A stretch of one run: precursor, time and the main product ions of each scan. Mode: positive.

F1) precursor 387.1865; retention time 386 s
[129.053]=5.9 [156.102]=15.6 [191.139]=17.9 [213.054]=20.2 [219.199]=13.6
[254.248]=13.0 [263.877]=16.3 [269.086]=10.8 [273.066]=10.1 [283.133]=17.2
[287.710]=8.2 [297.259]=4.9 [302.838]=17.4 [303.174]=11.1 [305.190]=8.5
[325.228]=11.1 [339.237]=15.8 [348.001]=14.6 [353.214]=16.9 [368.826]=11.8
[369.407]=12.5 [380.700]=15.6 [385.176]=27.1 [385.294]=100.0 [385.653]=6.3

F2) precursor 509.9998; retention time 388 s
[89.060]=91.6 [117.088]=39.9 [181.119]=39.4 [213.155]=41.8 [215.139]=35.7
[221.147]=36.1 [226.145]=46.9 [227.186]=58.7 [265.114]=38.5 [278.105]=37.6
[288.701]=47.9 [297.190]=46.9 [305.156]=39.4 [315.113]=56.8 [320.143]=42.3
[320.224]=37.6 [320.931]=41.8 [327.860]=44.1 [330.868]=49.3 [358.713]=40.8
[395.481]=38.0 [428.259]=43.2 [429.319]=55.9 [468.300]=39.0 [507.393]=45.1
[507.511]=96.3 [508.291]=46.0 [508.328]=100.0

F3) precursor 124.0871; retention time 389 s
[124.033]=22.1 [124.085]=100.0 [124.297]=5.6

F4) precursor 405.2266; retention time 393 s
[105.072]=16.6 [137.135]=16.6 [148.988]=11.3 [176.097]=14.2 [177.071]=14.9
[179.069]=15.1 [190.949]=10.7 [210.987]=10.5 [227.195]=13.5 [233.028]=13.4
[239.125]=11.4 [239.155]=30.6 [270.244]=8.8 [290.129]=15.7 [303.185]=11.7
[315.160]=17.3 [319.078]=10.8 [325.270]=100.0 [326.272]=67.7 [327.274]=12.5
[334.102]=10.8 [344.034]=12.0 [352.830]=11.3 [371.261]=9.4 [385.256]=9.4
[388.205]=12.9 [402.764]=14.3 [405.225]=12.3

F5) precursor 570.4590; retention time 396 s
[117.958]=8.5 [175.133]=7.0 [177.109]=11.9 [179.071]=8.4 [215.129]=7.9
[221.136]=16.2 [227.137]=8.2 [256.231]=7.0 [259.162]=8.9 [265.189]=8.6
[271.258]=6.8 [273.012]=10.1 [287.119]=7.8 [372.251]=7.8 [373.207]=6.7
[433.738]=7.1 [446.448]=7.2 [491.267]=8.6 [509.720]=11.5 [551.454]=7.7
[553.428]=36.5 [554.426]=10.2 [555.432]=8.5 [562.743]=9.9 [567.324]=6.7
[568.335]=7.5 [568.835]=19.4 [570.454]=100.0

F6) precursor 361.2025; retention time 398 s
[85.977]=1.9 [96.099]=5.8 [133.082]=3.3 [191.177]=5.5 [218.202]=4.7
[256.179]=11.5 [257.119]=2.6 [271.136]=8.5 [277.090]=5.2 [279.121]=1.9
[280.178]=2.1 [281.245]=100.0 [282.251]=8.1 [283.246]=5.4 [299.165]=6.1
[327.275]=12.1 [337.137]=4.4 [340.198]=8.1 [359.248]=8.4 [361.201]=3.9

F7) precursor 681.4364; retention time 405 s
[131.003]=3.9 [175.131]=4.5 [184.076]=6.3 [188.873]=4.6 [225.188]=3.8
[246.925]=4.0 [255.170]=4.1 [319.215]=6.1 [335.190]=3.8 [351.251]=81.1
[352.253]=19.7 [353.262]=4.9 [418.273]=4.4 [431.280]=4.0 [449.290]=5.1
[493.330]=4.2 [500.788]=4.2 [514.782]=5.5 [558.399]=4.5 [571.230]=5.3
[604.388]=3.7 [616.787]=4.3 [678.354]=16.9 [678.477]=5.3 [678.660]=5.0
[679.350]=18.9 [679.485]=4.7 [681.434]=100.0

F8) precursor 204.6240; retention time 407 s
[85.102]=33.7 [111.077]=38.4 [128.964]=22.4 [137.012]=27.4 [149.013]=100.0
[167.026]=98.4 [169.163]=26.7 [182.977]=29.8 [193.116]=65.1 [202.122]=46.7

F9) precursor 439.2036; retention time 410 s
[252.174]=6.4 [253.183]=6.2 [267.120]=3.7 [267.158]=3.8 [269.177]=5.3
[271.190]=7.8 [272.200]=4.9 [281.146]=3.8 [289.208]=16.7 [315.218]=12.8
[316.233]=4.6 [333.234]=10.8 [341.239]=5.2 [359.244]=40.3 [360.245]=7.3
[361.243]=4.1 [375.313]=3.8 [377.254]=6.1 [381.302]=4.9 [421.145]=4.9
[421.191]=42.2 [421.352]=9.0 [421.446]=3.6 [422.196]=15.9 [422.351]=3.5
[423.216]=5.5 [423.257]=3.9 [439.204]=100.0

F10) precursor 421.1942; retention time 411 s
[198.914]=17.6 [233.015]=9.7 [271.197]=18.5 [288.208]=15.7 [289.203]=41.3
[299.125]=18.8 [307.213]=16.2 [313.228]=10.4 [315.217]=28.3 [320.118]=13.0
[325.270]=100.0 [326.267]=32.5 [333.226]=10.4 [341.225]=11.7 [342.234]=9.5
[359.244]=59.8 [361.244]=9.3 [367.194]=9.0 [369.199]=9.3 [373.226]=9.0
[377.254]=30.4 [400.238]=10.5 [405.123]=9.7 [405.229]=15.4 [406.225]=17.4
[412.255]=12.8 [419.270]=13.1 [421.192]=68.2

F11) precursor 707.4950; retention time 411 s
[179.108]=21.4 [199.109]=21.4 [229.112]=21.1 [231.176]=20.0 [237.109]=22.2
[240.064]=22.7 [251.167]=20.5 [281.251]=20.8 [282.251]=22.5 [288.889]=32.9
[303.289]=23.0 [311.291]=22.7 [325.266]=27.1 [327.276]=19.7 [331.154]=22.5
[349.163]=19.5 [405.225]=21.6 [439.209]=19.7 [481.317]=20.0 [483.299]=19.2
[495.151]=19.5 [636.735]=20.3 [637.373]=25.5 [664.673]=22.2 [691.428]=20.8
[693.393]=21.6 [705.432]=61.9 [707.496]=100.0

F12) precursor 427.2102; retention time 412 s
[99.049]=1.6 [164.058]=2.9 [173.132]=2.9 [175.144]=1.7 [179.116]=2.3
[205.191]=2.7 [265.184]=1.9 [267.169]=2.3 [297.175]=2.2 [297.944]=2.6
[313.145]=1.3 [317.051]=2.5 [324.323]=4.5 [326.236]=2.1 [345.216]=1.4
[347.256]=3.2 [373.230]=2.3 [383.381]=2.3 [389.325]=1.8 [393.283]=1.3
[395.147]=3.9 [409.000]=1.1 [409.191]=3.6 [410.219]=1.4 [425.108]=1.6
[425.281]=2.6 [425.379]=2.7 [427.210]=100.0

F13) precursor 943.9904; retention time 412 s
[89.058]=5.5 [155.106]=5.2 [285.189]=5.5 [291.208]=4.9 [404.001]=6.3
[406.777]=4.5 [414.287]=5.5 [444.202]=6.4 [458.240]=5.1 [484.303]=5.2
[518.028]=5.4 [627.402]=4.8 [671.003]=5.1 [671.458]=4.5 [708.926]=5.3
[745.884]=7.0 [801.899]=5.5 [808.462]=6.8 [827.146]=4.6 [842.632]=4.7
[843.442]=4.4 [850.533]=4.8 [922.368]=4.9 [931.689]=5.1 [939.591]=7.3
[940.585]=9.1 [941.589]=12.4 [943.994]=100.0

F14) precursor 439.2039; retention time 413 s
[93.104]=7.6 [151.008]=7.9 [219.205]=10.8 [235.165]=10.9 [239.152]=17.6
[249.151]=7.9 [253.187]=15.9 [269.244]=11.1 [271.195]=14.5 [297.178]=8.0
[305.194]=7.5 [310.209]=8.6 [333.228]=13.3 [341.242]=7.2 [359.251]=29.6
[360.168]=8.4 [377.253]=7.2 [386.033]=8.1 [420.254]=7.5 [421.195]=39.0
[421.353]=10.7 [421.439]=7.0 [422.031]=7.0 [422.200]=7.7 [423.195]=11.8
[423.233]=7.7 [424.242]=8.1 [439.200]=100.0

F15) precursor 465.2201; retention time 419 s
[121.102]=4.8 [159.118]=5.2 [253.184]=5.6 [255.232]=16.7 [269.175]=7.8
[271.188]=16.9 [287.191]=7.9 [289.208]=16.2 [297.205]=4.6 [315.225]=6.8
[320.231]=4.5 [333.227]=6.7 [333.252]=6.3 [341.236]=5.0 [359.247]=14.8
[360.251]=8.5 [365.303]=5.5 [369.296]=60.7 [383.258]=4.5 [383.314]=60.9
[384.309]=15.4 [385.268]=9.4 [385.305]=6.2 [386.267]=4.7 [403.280]=31.2
[404.269]=6.1 [449.254]=26.3 [465.216]=100.0

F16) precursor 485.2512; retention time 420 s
[142.939]=8.5 [148.955]=3.6 [193.118]=3.1 [209.011]=2.7 [231.075]=3.5
[261.137]=2.9 [263.265]=2.7 [269.185]=10.1 [271.192]=7.6 [283.175]=5.8
[289.207]=4.0 [308.218]=2.7 [315.187]=2.7 [315.231]=2.8 [342.247]=3.2
[343.223]=2.9 [347.318]=4.0 [359.255]=6.9 [365.303]=23.2 [366.320]=4.8
[385.265]=6.1 [403.276]=13.2 [465.215]=24.4 [465.334]=3.6 [466.365]=3.8
[483.228]=17.4 [483.337]=4.4 [485.251]=100.0

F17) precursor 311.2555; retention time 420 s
[119.085]=10.3 [157.122]=11.8 [183.217]=12.3 [259.855]=15.1 [275.214]=4.9
[276.273]=8.8 [285.168]=10.6 [287.194]=13.3 [297.101]=14.5 [303.178]=12.1
[308.190]=11.4 [309.211]=13.3 [311.252]=100.0

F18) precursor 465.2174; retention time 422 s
[130.157]=6.8 [195.138]=5.8 [237.209]=6.3 [255.228]=6.0 [269.180]=18.0
[271.192]=32.9 [273.135]=7.7 [298.079]=7.4 [299.124]=6.2 [307.220]=7.1
[315.233]=6.2 [333.235]=8.8 [352.250]=6.3 [359.244]=9.5 [369.297]=41.8
[370.296]=18.6 [377.255]=7.7 [383.308]=10.7 [384.330]=6.8 [385.261]=8.7
[385.436]=5.8 [403.275]=26.0 [404.277]=12.2 [432.242]=6.7 [449.242]=14.5
[463.258]=10.8 [463.329]=7.8 [465.219]=100.0

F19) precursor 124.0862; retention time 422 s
[107.060]=8.4 [124.087]=100.0

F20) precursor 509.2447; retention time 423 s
[159.117]=3.2 [191.115]=2.8 [221.081]=2.8 [253.182]=7.8 [254.191]=3.2
[269.185]=4.6 [270.918]=3.1 [271.191]=7.8 [273.199]=2.8 [289.203]=6.0
[307.221]=2.9 [337.205]=4.1 [341.277]=3.1 [359.244]=13.7 [360.251]=5.4
[377.275]=4.4 [378.247]=3.4 [400.360]=3.6 [403.274]=6.5 [429.294]=7.5
[431.290]=3.2 [447.302]=11.0 [448.307]=6.5 [464.569]=3.2 [498.491]=4.4
[507.355]=4.4 [507.490]=12.2 [509.248]=100.0

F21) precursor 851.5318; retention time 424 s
[133.081]=3.8 [166.069]=4.2 [253.160]=2.6 [287.177]=2.8 [304.146]=3.2
[315.215]=2.5 [350.165]=2.9 [386.266]=2.8 [414.194]=2.5 [491.325]=3.5
[509.249]=5.4 [515.264]=3.8 [527.165]=3.0 [541.092]=5.2 [553.300]=2.8
[562.254]=2.6 [569.275]=2.7 [595.289]=3.9 [633.881]=3.8 [666.416]=3.1
[808.007]=11.4 [815.271]=3.1 [819.512]=4.3 [819.563]=4.1 [820.506]=4.6
[843.860]=2.6 [849.568]=9.3 [851.533]=100.0

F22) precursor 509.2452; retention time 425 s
[177.124]=2.2 [251.173]=2.1 [253.184]=6.5 [269.183]=4.0 [271.192]=10.7
[285.175]=2.2 [287.187]=11.8 [289.205]=8.1 [295.108]=2.3 [297.211]=4.3
[315.215]=5.5 [321.927]=2.1 [341.246]=2.3 [359.245]=7.0 [360.251]=3.3
[377.255]=2.1 [385.260]=2.7 [386.266]=2.6 [403.270]=9.7 [404.265]=2.2
[429.289]=13.2 [430.280]=2.7 [447.295]=15.4 [448.302]=3.6 [480.499]=2.5
[498.492]=3.2 [507.481]=3.7 [509.245]=100.0

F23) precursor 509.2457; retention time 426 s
[83.047]=3.5 [177.118]=5.6 [199.148]=3.6 [209.100]=3.6 [233.068]=3.4
[240.167]=4.8 [253.184]=5.9 [269.177]=4.1 [271.197]=5.5 [289.206]=8.1
[297.108]=3.5 [297.207]=3.9 [305.195]=3.3 [307.208]=4.1 [315.215]=7.6
[325.145]=4.2 [333.234]=7.1 [403.276]=13.2 [427.275]=4.2 [429.284]=10.5
[445.265]=4.5 [447.301]=25.5 [448.294]=5.7 [506.386]=4.6 [507.379]=4.0
[507.409]=3.7 [507.499]=7.4 [509.246]=100.0

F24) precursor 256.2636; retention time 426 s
[83.091]=0.8 [97.103]=7.8 [129.094]=6.2 [139.152]=6.4 [149.129]=7.9
[162.130]=4.9 [163.150]=7.7 [167.142]=4.7 [171.135]=6.0 [181.164]=7.6
[204.144]=6.0 [211.910]=4.9 [212.153]=8.9 [219.208]=10.3 [233.091]=5.1
[237.217]=1.3 [256.260]=100.0

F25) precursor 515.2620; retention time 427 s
[89.060]=1.7 [97.103]=1.5 [177.118]=2.3 [193.092]=1.2 [237.218]=1.2
[239.144]=2.3 [273.177]=1.1 [279.073]=1.5 [283.258]=1.4 [299.188]=1.4
[329.292]=1.2 [331.238]=1.2 [347.317]=1.0 [351.289]=1.2 [355.252]=1.2
[407.275]=1.2 [411.310]=1.0 [426.273]=1.3 [430.294]=1.1 [435.367]=20.1
[436.377]=4.3 [442.294]=1.5 [443.346]=1.1 [451.485]=1.2 [490.799]=2.0
[513.351]=4.7 [513.448]=1.0 [515.262]=100.0

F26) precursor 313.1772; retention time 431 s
[111.122]=6.9 [139.110]=4.6 [155.183]=6.1 [213.158]=4.5 [215.137]=4.3
[249.069]=4.4 [287.144]=3.4 [293.181]=3.9 [311.183]=10.0 [311.329]=4.1
[313.178]=100.0

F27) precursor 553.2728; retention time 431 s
[133.084]=8.1 [166.086]=3.6 [233.069]=4.2 [251.167]=9.0 [252.180]=4.3
[253.186]=12.3 [269.248]=5.4 [271.193]=12.1 [283.269]=3.7 [289.205]=6.6
[315.222]=10.3 [329.203]=4.3 [334.239]=3.8 [341.239]=4.1 [359.257]=5.1
[365.278]=3.6 [379.847]=3.3 [403.271]=4.9 [448.307]=3.4 [473.319]=37.2
[474.319]=4.4 [475.314]=3.3 [527.988]=4.3 [528.476]=5.0 [533.300]=3.7
[537.500]=3.6 [551.395]=3.9 [553.273]=100.0

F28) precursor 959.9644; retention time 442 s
[109.066]=38.9 [151.111]=35.3 [183.107]=30.6 [261.180]=33.3 [307.128]=31.7
[307.208]=42.5 [338.098]=25.8 [343.108]=34.1 [379.272]=36.9 [485.255]=36.9
[504.270]=31.0 [520.693]=33.7 [530.312]=27.0 [531.287]=36.5 [604.335]=34.1
[653.468]=36.1 [798.564]=34.9 [846.627]=32.9 [862.094]=25.8 [906.487]=27.0
[923.744]=26.6 [926.596]=32.2 [947.991]=28.2 [956.520]=43.7 [956.602]=36.5
[957.533]=28.6 [957.587]=34.5 [959.971]=100.0

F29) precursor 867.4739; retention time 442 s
[109.098]=9.4 [168.076]=8.2 [232.021]=9.2 [295.231]=11.2 [325.290]=8.6
[330.194]=11.6 [384.211]=7.6 [389.187]=8.9 [433.252]=12.3 [438.720]=10.3
[472.837]=8.3 [477.240]=7.6 [509.242]=7.3 [509.326]=9.1 [516.266]=7.4
[545.109]=8.8 [547.294]=7.8 [587.468]=9.8 [683.223]=9.4 [736.395]=8.6
[739.499]=9.5 [747.517]=8.2 [749.459]=9.7 [807.411]=8.3 [811.511]=9.0
[863.560]=8.5 [865.575]=21.7 [867.471]=100.0

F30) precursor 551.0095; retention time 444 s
[123.042]=40.6 [154.998]=35.2 [184.069]=28.4 [222.902]=32.2 [231.137]=29.3
[232.126]=32.6 [251.164]=37.2 [295.269]=30.1 [299.134]=32.2 [301.901]=28.0
[314.882]=36.4 [316.847]=31.4 [371.864]=36.8 [411.937]=31.0 [423.148]=28.9
[471.363]=100.0 [472.380]=41.8 [478.184]=31.4 [498.001]=42.7 [526.513]=40.2
[526.619]=34.7 [527.987]=28.9 [528.131]=28.4 [528.987]=35.2 [536.998]=35.2
[540.005]=43.5 [546.554]=41.0 [548.346]=33.1

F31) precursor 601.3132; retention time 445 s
[147.118]=3.6 [169.195]=3.9 [175.116]=6.4 [197.078]=4.2 [219.115]=3.4
[259.028]=2.9 [315.099]=25.5 [316.079]=3.5 [316.101]=2.7 [317.215]=3.0
[325.116]=4.1 [337.209]=3.1 [350.765]=3.8 [365.260]=3.5 [369.110]=7.4
[375.219]=2.9 [385.979]=3.6 [437.285]=2.9 [443.181]=2.6 [471.183]=4.7
[487.954]=3.1 [501.261]=4.3 [527.252]=4.7 [545.241]=8.8 [571.385]=3.0
[598.497]=3.9 [599.410]=34.9 [601.310]=100.0

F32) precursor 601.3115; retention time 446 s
[133.090]=2.4 [167.106]=2.5 [167.156]=2.1 [201.159]=2.2 [205.083]=3.1
[209.157]=2.7 [233.035]=2.2 [258.137]=3.4 [264.991]=2.5 [307.258]=2.0
[309.281]=2.4 [311.284]=2.5 [315.098]=11.9 [389.868]=2.8 [399.195]=2.8
[403.945]=2.2 [423.292]=2.8 [440.374]=1.9 [471.173]=2.2 [497.331]=1.9
[500.253]=4.6 [501.251]=2.1 [527.233]=4.2 [545.255]=8.4 [546.267]=2.1
[590.328]=2.2 [599.413]=37.4 [601.309]=100.0

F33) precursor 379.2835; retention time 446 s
[116.966]=93.2 [119.089]=94.4 [199.023]=62.9 [267.110]=77.5 [333.874]=96.7
[339.386]=100.0 [357.145]=46.1 [361.185]=30.3 [377.219]=52.8

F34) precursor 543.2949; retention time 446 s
[113.058]=9.8 [142.944]=10.5 [178.960]=6.6 [198.127]=6.5 [201.125]=6.2
[227.142]=6.0 [235.181]=6.9 [253.100]=7.1 [297.273]=9.0 [307.838]=9.8
[319.199]=6.7 [323.843]=14.6 [351.361]=10.8 [363.258]=9.4 [381.246]=7.3
[381.290]=8.8 [398.264]=10.3 [404.255]=7.4 [422.807]=5.9 [423.346]=60.0
[424.346]=8.5 [451.486]=8.8 [507.509]=7.1 [508.000]=11.0 [524.077]=11.1
[540.405]=6.3 [541.579]=6.3 [543.293]=100.0

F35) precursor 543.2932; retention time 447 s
[121.103]=5.6 [149.072]=7.0 [151.111]=8.5 [165.129]=4.3 [201.053]=6.1
[211.114]=7.7 [219.149]=5.9 [224.095]=4.2 [234.182]=4.9 [240.908]=5.2
[251.074]=6.5 [281.166]=5.4 [297.284]=6.8 [320.889]=5.4 [329.862]=7.3
[380.260]=8.7 [423.340]=33.0 [424.346]=12.0 [431.952]=6.7 [438.940]=5.6
[463.909]=6.1 [487.045]=3.9 [510.988]=5.2 [516.506]=5.5 [524.303]=7.6
[528.744]=5.2 [537.987]=7.3 [543.298]=100.0

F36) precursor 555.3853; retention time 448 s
[97.103]=9.1 [111.077]=10.7 [117.961]=8.8 [153.090]=9.6 [253.141]=7.7
[265.255]=9.7 [295.262]=10.0 [299.152]=8.7 [307.960]=8.2 [323.018]=12.5
[323.869]=7.9 [357.177]=8.0 [369.233]=8.3 [384.180]=7.2 [399.305]=8.9
[439.284]=10.9 [449.337]=6.9 [458.252]=7.8 [475.259]=6.0 [478.342]=10.7
[486.248]=7.9 [495.333]=8.2 [500.785]=10.0 [537.413]=8.8 [538.395]=8.8
[551.376]=8.6 [552.689]=8.6 [555.390]=100.0

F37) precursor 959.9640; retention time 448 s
[235.138]=31.6 [264.096]=28.3 [315.178]=31.4 [321.941]=19.6 [350.194]=14.0
[397.175]=12.8 [401.017]=15.1 [423.194]=15.1 [435.230]=20.9 [441.352]=19.4
[471.371]=35.0 [493.170]=26.5 [497.372]=15.1 [545.217]=12.8 [566.301]=25.2
[585.350]=15.8 [585.454]=13.3 [587.309]=23.5 [592.086]=16.8 [742.605]=20.9
[745.392]=12.8 [771.734]=23.5 [777.931]=16.6 [825.968]=13.8 [892.199]=15.8
[898.498]=27.3 [905.510]=16.8 [959.966]=100.0

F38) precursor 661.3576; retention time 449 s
[101.062]=6.8 [195.047]=4.1 [197.192]=5.7 [227.125]=4.0 [239.076]=6.0
[245.158]=8.2 [246.936]=8.0 [297.124]=4.7 [313.126]=4.7 [333.134]=6.0
[344.930]=3.8 [347.218]=4.9 [367.203]=3.9 [384.321]=4.2 [403.274]=4.0
[430.297]=3.8 [449.306]=3.9 [449.823]=5.9 [453.332]=3.8 [477.433]=3.8
[487.054]=4.5 [498.373]=4.9 [541.413]=6.2 [542.406]=9.8 [544.407]=4.3
[621.436]=8.6 [658.414]=4.2 [661.357]=100.0

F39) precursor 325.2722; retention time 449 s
[157.126]=100.0 [219.061]=80.6 [247.130]=53.1 [247.246]=55.1 [258.857]=90.8
[269.270]=67.3 [277.212]=62.2 [307.195]=94.9 [307.294]=82.7 [311.134]=11.2
[323.181]=98.0

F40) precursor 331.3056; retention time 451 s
[95.016]=10.8 [133.098]=14.9 [172.987]=7.3 [183.098]=16.9 [219.176]=13.9
[267.042]=15.9 [289.156]=8.9 [313.294]=6.6 [315.853]=4.3 [322.198]=17.1
[331.302]=100.0

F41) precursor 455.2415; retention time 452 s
[114.075]=74.6 [137.132]=68.2 [142.938]=97.6 [160.948]=68.2 [175.006]=57.1
[197.075]=69.8 [247.079]=55.6 [255.172]=78.6 [288.920]=100.0 [293.180]=62.7
[320.107]=25.4 [340.880]=33.3 [380.349]=52.4 [390.881]=80.2 [391.308]=38.9
[421.192]=40.5 [436.370]=38.9 [438.233]=49.2 [452.805]=61.9 [453.319]=69.8

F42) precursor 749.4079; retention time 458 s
[144.075]=6.9 [163.116]=8.8 [184.889]=7.9 [195.101]=9.1 [233.171]=6.3
[238.966]=6.0 [301.183]=8.1 [313.215]=5.9 [341.744]=6.0 [365.163]=9.5
[367.280]=6.2 [451.307]=6.8 [517.837]=10.9 [615.373]=6.6 [629.458]=11.7
[630.472]=6.2 [635.682]=9.2 [647.482]=6.9 [664.705]=7.3 [669.576]=8.5
[683.275]=9.2 [695.490]=6.0 [699.371]=6.1 [745.505]=9.1 [746.506]=21.6
[746.904]=7.8 [747.502]=30.0 [749.410]=100.0

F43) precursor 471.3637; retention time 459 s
[135.115]=14.1 [193.082]=31.0 [195.148]=9.4 [266.238]=13.2 [299.230]=3.5
[321.239]=1.9 [334.787]=14.1 [357.390]=26.0 [383.287]=7.3 [388.267]=7.3
[391.348]=10.3 [411.354]=9.1 [423.278]=2.4 [437.995]=11.8 [442.380]=10.6
[452.099]=8.9 [453.348]=18.1 [455.319]=16.9 [469.249]=14.6 [469.329]=9.2
[469.358]=22.6 [471.363]=100.0

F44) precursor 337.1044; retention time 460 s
[223.083]=11.0 [224.157]=12.9 [235.108]=11.8 [293.283]=8.4 [301.889]=14.9
[303.194]=13.3 [309.258]=1.9 [319.288]=5.1 [320.861]=7.9 [323.330]=6.5
[331.233]=20.0 [335.193]=17.4 [337.104]=100.0

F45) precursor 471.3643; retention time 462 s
[89.063]=32.3 [130.913]=11.8 [151.111]=25.8 [192.143]=38.0 [193.127]=25.8
[215.091]=34.4 [313.266]=20.8 [382.835]=7.9 [384.272]=24.4 [435.328]=26.5
[452.752]=17.2 [468.797]=19.4 [471.367]=100.0

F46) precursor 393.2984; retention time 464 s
[149.020]=4.4 [159.116]=5.9 [163.147]=7.1 [174.110]=10.8 [195.121]=9.7
[217.040]=5.9 [327.234]=5.4 [333.193]=6.7 [334.833]=5.0 [353.177]=3.3
[391.222]=7.6 [391.272]=2.9 [391.724]=2.2 [393.298]=100.0

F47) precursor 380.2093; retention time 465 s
[153.017]=14.5 [155.055]=12.2 [155.200]=12.3 [156.977]=9.0 [159.041]=14.3
[174.985]=12.7 [176.105]=12.8 [181.050]=12.8 [183.196]=8.4 [189.005]=60.0
[201.019]=11.3 [205.014]=6.6 [215.083]=12.2 [225.045]=9.0 [227.052]=13.0
[229.046]=9.7 [243.055]=10.5 [245.066]=4.6 [253.140]=12.7 [285.274]=22.9
[291.221]=15.1 [335.259]=8.4 [337.172]=7.7 [339.178]=39.5 [340.192]=15.3
[357.190]=100.0 [358.197]=16.4 [359.192]=35.4

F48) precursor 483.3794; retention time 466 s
[97.101]=18.2 [97.122]=8.0 [189.119]=7.3 [288.063]=10.2 [302.952]=4.9
[308.922]=4.7 [312.011]=5.8 [312.301]=6.1 [373.109]=3.6 [383.338]=4.7
[385.266]=6.8 [385.335]=4.6 [440.099]=6.7 [462.756]=3.8 [480.369]=4.7
[481.312]=7.5 [481.351]=96.6 [481.426]=5.5 [483.382]=100.0

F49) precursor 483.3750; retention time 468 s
[174.004]=14.2 [189.094]=12.8 [206.949]=10.0 [225.056]=9.8 [227.131]=15.9
[239.232]=7.2 [258.888]=7.2 [288.920]=11.4 [320.884]=8.7 [345.239]=15.4
[387.716]=3.3 [415.210]=12.4 [416.717]=5.9 [439.351]=6.5 [443.143]=18.2
[443.303]=10.0 [467.338]=4.7 [481.359]=100.0 [481.836]=4.4

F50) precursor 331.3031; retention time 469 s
[97.056]=8.8 [117.075]=25.9 [126.130]=15.4 [149.072]=36.3 [162.907]=12.1
[170.017]=4.0 [170.104]=6.8 [239.241]=33.6 [253.298]=19.3 [258.219]=17.4
[271.164]=16.5 [291.087]=15.2 [295.286]=13.6 [313.299]=25.5 [329.227]=13.4
[331.301]=100.0

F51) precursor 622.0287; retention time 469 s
[119.085]=7.2 [187.150]=8.4 [212.918]=4.9 [224.114]=8.9 [247.935]=6.8
[263.948]=6.7 [283.155]=6.2 [287.952]=6.1 [306.240]=8.2 [341.774]=6.5
[356.177]=7.1 [377.316]=8.7 [378.207]=6.7 [393.981]=5.2 [417.813]=4.9
[428.846]=8.8 [456.978]=5.5 [477.985]=5.9 [481.361]=5.5 [493.269]=7.4
[503.432]=4.9 [540.008]=7.2 [545.408]=5.8 [606.854]=6.3 [612.162]=7.7
[619.465]=11.6 [620.409]=5.6 [622.030]=100.0

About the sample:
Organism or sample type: Homo sapiens
MS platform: maXis
Preparation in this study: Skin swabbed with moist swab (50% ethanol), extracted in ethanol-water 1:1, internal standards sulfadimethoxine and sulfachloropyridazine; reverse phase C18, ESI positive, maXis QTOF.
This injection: clinical group: healthy; extract: ethanol-water 1:1; method: C18 reverse phase, ESI positive, maXis; material: facial skin swab
Title: Shiseido skin samples
MassIVE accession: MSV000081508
